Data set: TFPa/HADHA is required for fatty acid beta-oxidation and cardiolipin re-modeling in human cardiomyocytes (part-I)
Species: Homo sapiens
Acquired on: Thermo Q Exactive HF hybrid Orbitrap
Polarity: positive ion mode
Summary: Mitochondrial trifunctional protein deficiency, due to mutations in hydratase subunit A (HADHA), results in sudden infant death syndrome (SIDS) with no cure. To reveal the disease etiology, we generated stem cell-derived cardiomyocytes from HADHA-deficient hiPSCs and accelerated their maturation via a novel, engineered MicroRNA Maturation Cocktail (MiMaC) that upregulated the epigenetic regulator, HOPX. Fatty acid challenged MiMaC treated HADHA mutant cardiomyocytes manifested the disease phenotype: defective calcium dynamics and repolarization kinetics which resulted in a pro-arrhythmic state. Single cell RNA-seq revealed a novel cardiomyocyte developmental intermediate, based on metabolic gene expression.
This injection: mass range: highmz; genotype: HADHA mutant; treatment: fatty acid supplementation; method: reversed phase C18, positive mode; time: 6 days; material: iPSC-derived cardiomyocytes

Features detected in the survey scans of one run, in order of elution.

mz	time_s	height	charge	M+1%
1217.948	712	4.1e4	1	89
1943.531	714	3.4e4	1	152
1464.349	715	6.1e4	1	111
1283.071	716	1.9e5	1	98
1492.382	716	1.0e5	1	103
1487.426	716	3.8e4	1	111
1288.026	716	1.5e5	1	96
1461.408	716	3.5e4	1	102
1466.363	716	1.0e5	1	87
1440.347	717	5.2e4	1	83
1489.224	719	1.0e5	1	107
1242.028	719	9.2e4	1	47
1463.209	719	6.3e4	1	107
1515.240	719	6.0e4	1	108
1494.173	719	3.8e4	1	106
1241.024	719	9.3e4	-	-
1245.976	719	4.3e4	1	93
1351.134	723	3.6e5	1	105
1365.149	723	1.3e5	1	109
1308.066	723	5.3e4	1	99
1264.029	723	5.2e4	1	124
1201.086	723	3.5e4	1	54
1224.930	724	3.7e4	1	109
1517.254	724	4.8e4	1	105
1203.084	724	4.0e4	1	73
1261.177	728	9.1e4	1	96
1226.111	729	3.4e4	-	-
1329.106	729	4.7e4	1	46
1347.287	729	3.7e4	1	110
1225.108	729	3.7e4	-	-
1326.103	729	1.1e5	1	102
1291.208	729	6.0e4	1	54
1444.020	729	3.6e4	1	83
1268.140	729	3.0e5	1	106
1246.162	729	8.3e4	1	103
1284.116	729	4.7e4	1	95
1333.269	729	4.6e4	1	98
1339.013	729	4.4e4	-	-
1290.197	729	3.9e4	-	-
1205.143	730	8.8e4	-	-
1207.145	730	4.1e4	1	44
1206.145	730	8.6e4	-	-
1201.105	730	4.5e4	1	82
1227.120	731	3.9e4	1	75
1219.155	731	1.0e5	1	85
1329.237	732	2.7e5	-	-
1335.190	732	3.6e4	-	-
1330.241	733	2.7e5	-	-
1345.230	733	9.1e4	1	107
1235.175	733	6.9e4	1	33
1303.246	733	3.5e4	1	106
1314.224	733	2.8e5	1	109
1233.168	733	1.4e5	1	100
1359.271	733	1.3e5	1	61
1401.327	733	1.3e5	1	114
1415.342	733	1.1e5	1	111
1332.064	733	1.1e5	1	49
1352.176	733	1.1e5	1	125
1452.121	733	1.0e5	1	111
1390.181	733	1.0e5	1	68
1358.261	733	8.8e4	-	-
1510.078	733	8.0e4	1	104
1275.091	733	7.1e4	1	89
1387.313	733	7.0e4	1	92
1421.178	733	6.3e4	1	113
1479.142	733	5.6e4	1	106
1537.919	733	5.4e4	1	88
1503.265	733	4.9e4	-	-
1570.038	733	4.9e4	1	96
1203.113	733	4.8e4	1	99
1332.101	733	4.8e4	3	200
1221.161	733	4.8e4	1	53
1505.268	733	4.5e4	-	-
1575.922	733	4.1e4	2	99
1341.016	733	4.1e4	1	64
1349.133	733	4.0e4	-	-
1628.001	733	4.0e4	1	75
1333.103	733	3.7e4	3	150
1568.039	733	3.3e4	1	81
1261.176	733	5.0e4	-	-
1373.291	733	4.9e4	1	110
1318.264	733	3.8e4	1	42
1389.178	734	8.8e4	-	-
1247.183	734	1.5e5	1	86
1340.015	734	4.8e4	-	-
1309.178	734	4.4e4	1	107
1685.957	734	4.1e4	1	76
1685.456	735	3.5e4	1	114
1261.199	735	1.0e5	1	84
1397.300	736	1.6e5	1	118
1400.473	736	6.5e4	-	-
1413.297	736	5.0e4	1	131
1462.225	736	3.3e5	1	101
1382.287	736	1.6e5	1	103
1275.214	736	1.4e5	1	89
1521.185	736	1.2e5	1	105
1470.394	736	1.1e5	1	56
1420.243	736	7.9e4	1	116
1483.407	736	7.6e4	1	120
1427.329	736	7.4e4	1	79
